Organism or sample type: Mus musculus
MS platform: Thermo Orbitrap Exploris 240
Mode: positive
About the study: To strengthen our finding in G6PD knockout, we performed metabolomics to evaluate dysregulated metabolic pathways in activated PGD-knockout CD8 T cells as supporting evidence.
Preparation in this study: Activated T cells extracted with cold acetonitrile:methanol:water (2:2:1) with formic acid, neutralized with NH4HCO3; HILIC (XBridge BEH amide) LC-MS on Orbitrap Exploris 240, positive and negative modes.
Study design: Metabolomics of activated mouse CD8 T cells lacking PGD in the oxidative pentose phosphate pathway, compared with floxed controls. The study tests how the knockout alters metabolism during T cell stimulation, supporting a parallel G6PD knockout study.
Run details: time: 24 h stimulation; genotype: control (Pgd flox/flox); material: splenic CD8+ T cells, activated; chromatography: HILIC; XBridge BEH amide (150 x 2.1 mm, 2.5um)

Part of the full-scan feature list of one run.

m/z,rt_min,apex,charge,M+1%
849.942,15.69,2.4e5,2,88
669.883,15.69,2.4e5,-,-
780.420,15.69,2.2e5,-,-
616.901,15.69,2.1e5,-,-
902.924,15.69,1.8e5,2,67
641.853,15.69,1.7e5,-,-
628.394,15.69,1.6e5,-,-
751.887,15.69,1.6e5,-,-
792.891,15.69,1.5e5,-,-
844.882,15.69,1.5e5,-,-
456.987,15.69,1.4e5,-,-
950.964,15.69,1.4e5,-,-
389.899,15.69,1.3e5,-,-
553.877,15.69,1.2e5,-,-
360.947,15.69,1.2e5,-,-
785.480,15.69,1.1e5,-,-
892.922,15.69,1.1e5,-,-
524.954,15.69,1.1e5,-,-
843.021,15.71,6.3e5,1,25
592.452,15.71,5.9e5,-,-
481.428,15.71,5.6e5,-,-
546.879,15.71,5.6e5,-,-
434.000,15.71,5.2e5,-,-
755.958,15.71,5.0e5,2,55
779.919,15.71,4.9e5,-,-
527.490,15.71,4.8e5,2,37
633.454,15.71,4.5e5,-,-
820.921,15.71,4.5e5,2,57
743.977,15.71,4.2e5,-,-
227.660,15.71,4.1e5,-,-
674.455,15.71,4.0e5,2,41
616.413,15.71,3.8e5,-,-
796.960,15.71,3.5e5,2,61
727.437,15.71,3.3e5,-,-
428.446,15.71,3.1e5,2,41
575.411,15.71,3.1e5,-,-
742.968,15.71,2.9e5,-,-
791.899,15.71,2.7e5,2,54
492.943,15.71,2.4e5,-,-
428.935,15.71,2.4e5,-,-
837.961,15.71,2.3e5,-,-
476.962,15.71,2.2e5,-,-
751.398,15.71,2.2e5,-,-
684.926,15.71,1.9e5,-,-
657.902,15.71,1.8e5,-,-
878.962,15.71,1.6e5,-,-
410.939,15.71,1.6e5,-,-
535.399,15.71,1.5e5,-,-
931.944,15.71,1.5e5,-,-
744.478,15.71,1.4e5,-,-
825.980,15.71,1.4e5,-,-
229.050,15.71,1.3e5,-,-
752.877,15.71,1.2e5,-,-
278.944,15.71,1.2e5,-,-
891.444,15.71,1.1e5,2,93
555.001,15.71,1.1e5,-,-
952.944,15.71,9.8e4,-,-
293.955,15.72,6.3e5,-,-
351.997,15.72,6.2e5,-,-
522.430,15.72,6.2e5,-,-
602.923,15.72,5.8e5,-,-
534.899,15.72,5.7e5,-,-
832.901,15.72,5.6e5,-,-
444.985,15.72,5.4e5,-,-
580.472,15.72,5.3e5,2,43
627.893,15.72,5.1e5,-,-
645.434,15.72,4.6e5,2,91
621.473,15.72,4.1e5,-,-
457.961,15.72,4.1e5,-,-
459.922,15.72,4.0e5,-,-
649.993,15.72,3.7e5,2,44
575.900,15.72,3.6e5,-,-
463.887,15.72,3.6e5,-,-
730.896,15.72,3.3e5,-,-
587.881,15.72,3.3e5,-,-
447.941,15.72,3.3e5,-,-
486.489,15.72,3.2e5,-,-
557.871,15.72,3.1e5,-,-
498.957,15.72,2.9e5,-,-
709.896,15.72,2.7e5,-,-
418.989,15.72,2.4e5,-,-
317.924,15.72,2.3e5,-,-
680.875,15.72,2.0e5,-,-
470.437,15.72,1.9e5,-,-
516.904,15.72,1.8e5,-,-
943.925,15.72,1.8e5,-,-
870.941,15.72,1.8e5,-,-
482.417,15.72,1.7e5,-,-
669.395,15.72,1.6e5,-,-
833.402,15.72,1.5e5,-,-
790.917,15.72,1.4e5,-,-
464.953,15.72,1.4e5,-,-
629.383,15.72,1.3e5,-,-
663.835,15.72,1.2e5,-,-
510.896,15.72,1.2e5,-,-
626.885,15.72,1.1e5,-,-
774.858,15.72,1.1e5,-,-
587.894,15.72,9.7e4,-,-
328.936,15.74,4.1e5,-,-
411.894,15.74,4.1e5,-,-
493.409,15.74,3.9e5,2,42
535.889,15.74,3.6e5,-,-
451.906,15.74,3.2e5,-,-
547.869,15.74,3.1e5,-,-
434.901,15.74,2.4e5,-,-
226.981,15.74,2.3e5,-,-
336.986,15.74,2.1e5,-,-
651.854,15.74,1.9e5,-,-
514.925,15.74,1.9e5,-,-
494.398,15.74,1.5e5,-,-
740.406,15.74,1.4e5,-,-
610.852,15.74,1.4e5,-,-
596.928,15.74,1.4e5,-,-
399.425,15.74,1.2e5,-,-
179.065,15.74,1.2e5,-,-
212.972,15.74,1.1e5,-,-
670.385,15.74,1.1e5,-,-
576.400,15.74,1.0e5,-,-
762.878,15.74,9.4e4,-,-
158.087,15.75,3.7e5,-,-
558.860,15.75,3.0e5,-,-
292.969,15.75,2.5e5,-,-
528.849,15.75,1.5e5,-,-
599.862,15.75,1.5e5,-,-
653.833,15.75,1.4e5,-,-
387.933,15.75,1.4e5,-,-
574.945,15.75,1.3e5,-,-
548.858,15.75,1.2e5,-,-
664.824,15.75,1.2e5,-,-
377.937,15.75,1.1e5,-,-
378.921,15.77,5.1e5,-,-
333.948,15.77,3.1e5,-,-
464.876,15.77,2.9e5,-,-
465.866,15.77,2.7e5,-,-
412.884,15.77,2.5e5,-,-
506.868,15.77,2.5e5,-,-
475.867,15.77,2.4e5,-,-
559.850,15.77,2.0e5,-,-
650.872,15.77,1.8e5,-,-
381.884,15.77,1.3e5,-,-
415.951,15.77,1.3e5,-,-
536.879,15.77,1.1e5,-,-
568.868,15.77,9.3e4,-,-
251.944,15.78,3.8e5,-,-
308.908,15.78,3.6e5,-,-
454.875,15.78,3.2e5,-,-
466.856,15.78,3.1e5,-,-
484.886,15.78,3.0e5,-,-
462.904,15.78,2.8e5,-,-
226.997,15.78,1.7e5,-,-
128.958,15.78,1.6e5,-,-
487.848,15.78,1.5e5,-,-
374.880,15.78,1.4e5,-,-
458.862,15.78,1.1e5,-,-
560.839,15.78,1.1e5,-,-
612.832,15.78,1.0e5,-,-
329.891,15.78,8.8e4,-,-
413.874,15.80,3.1e5,-,-
508.847,15.80,2.3e5,-,-
592.829,15.80,2.0e5,-,-
435.855,15.80,2.0e5,-,-
462.878,15.80,1.7e5,-,-
399.919,15.80,1.7e5,-,-
477.847,15.80,1.6e5,-,-
317.916,15.80,1.6e5,-,-
332.895,15.80,1.5e5,-,-
530.829,15.80,1.5e5,-,-
519.837,15.80,1.3e5,-,-
455.865,15.80,1.0e5,-,-
321.131,15.80,1.0e5,-,-
581.839,15.80,8.8e4,-,-
174.160,15.80,8.2e4,-,-
266.897,15.82,5.9e5,-,-
296.918,15.82,4.5e5,-,-
380.875,15.82,4.4e5,-,-
486.865,15.82,4.3e5,-,-
570.848,15.82,2.8e5,-,-
179.035,15.82,2.6e5,-,-
380.900,15.82,2.5e5,-,-
208.938,15.82,2.0e5,-,-
654.829,15.82,1.9e5,-,-
460.841,15.82,1.7e5,-,-
438.859,15.82,1.4e5,-,-
332.869,15.82,1.3e5,-,-
676.812,15.82,1.2e5,-,-
544.823,15.82,9.3e4,-,-
376.858,15.82,9.0e4,-,-
270.894,15.82,8.5e4,-,-
601.847,15.82,7.8e4,-,-
292.876,15.82,7.3e4,-,-
486.839,15.82,6.7e4,-,-
146.925,15.82,6.6e4,-,-
432.851,15.82,6.4e4,-,-
650.788,15.82,4.5e4,-,-
482.822,15.82,4.4e4,-,-
262.981,15.82,3.9e4,-,-
349.184,15.83,4.9e5,1,16
250.892,15.83,4.1e5,-,-
184.920,15.83,2.4e5,-,-
632.848,15.83,1.8e5,-,-
